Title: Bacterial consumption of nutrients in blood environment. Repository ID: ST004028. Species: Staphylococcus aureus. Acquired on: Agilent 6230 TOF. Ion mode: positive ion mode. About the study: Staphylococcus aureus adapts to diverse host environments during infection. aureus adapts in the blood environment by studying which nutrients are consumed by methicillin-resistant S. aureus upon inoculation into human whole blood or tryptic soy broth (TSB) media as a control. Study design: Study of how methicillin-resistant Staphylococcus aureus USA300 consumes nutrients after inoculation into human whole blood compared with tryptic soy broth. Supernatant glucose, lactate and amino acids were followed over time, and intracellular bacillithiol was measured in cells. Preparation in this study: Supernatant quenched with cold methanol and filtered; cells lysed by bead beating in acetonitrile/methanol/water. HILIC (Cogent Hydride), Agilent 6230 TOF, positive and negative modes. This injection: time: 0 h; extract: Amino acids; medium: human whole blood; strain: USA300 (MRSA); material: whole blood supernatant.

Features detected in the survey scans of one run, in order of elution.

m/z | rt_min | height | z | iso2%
169.092 | 1.25 | 1.4e4 | - | -
363.224 | 1.25 | 1.3e4 | - | -
210.115 | 1.27 | 3.8e4 | - | -
145.123 | 1.27 | 3.4e4 | - | -
193.098 | 1.27 | 2.7e4 | - | -
319.145 | 1.27 | 2.3e4 | - | -
358.984 | 1.27 | 2.3e4 | - | -
168.122 | 1.27 | 2.1e4 | - | -
681.484 | 1.27 | 1.8e4 | - | -
421.237 | 1.27 | 1.8e4 | - | -
533.266 | 1.27 | 1.7e4 | - | -
726.451 | 1.27 | 1.7e4 | - | -
90.087 | 1.27 | 1.6e4 | - | -
462.215 | 1.27 | 1.6e4 | - | -
212.129 | 1.27 | 1.5e4 | - | -
668.368 | 1.27 | 1.4e4 | - | -
789.369 | 1.27 | 1.4e4 | - | -
297.147 | 1.27 | 1.3e4 | - | -
373.202 | 1.27 | 1.3e4 | - | -
881.332 | 1.27 | 1.2e4 | - | -
670.258 | 1.28 | 4.6e4 | - | -
192.067 | 1.28 | 4.0e4 | - | -
490.221 | 1.28 | 3.0e4 | - | -
453.204 | 1.28 | 2.9e4 | - | -
81.988 | 1.28 | 2.8e4 | - | -
155.055 | 1.28 | 2.7e4 | - | -
649.294 | 1.28 | 2.6e4 | - | -
406.210 | 1.28 | 2.0e4 | - | -
412.187 | 1.28 | 1.9e4 | - | -
381.203 | 1.28 | 1.8e4 | - | -
629.295 | 1.28 | 1.7e4 | - | -
374.176 | 1.28 | 1.7e4 | - | -
296.154 | 1.28 | 1.7e4 | - | -
446.357 | 1.28 | 1.5e4 | - | -
556.278 | 1.28 | 1.4e4 | - | -
509.248 | 1.28 | 1.4e4 | - | -
195.080 | 1.30 | 3.6e4 | - | -
619.480 | 1.30 | 2.3e4 | - | -
346.148 | 1.30 | 2.3e4 | - | -
195.120 | 1.30 | 2.1e4 | - | -
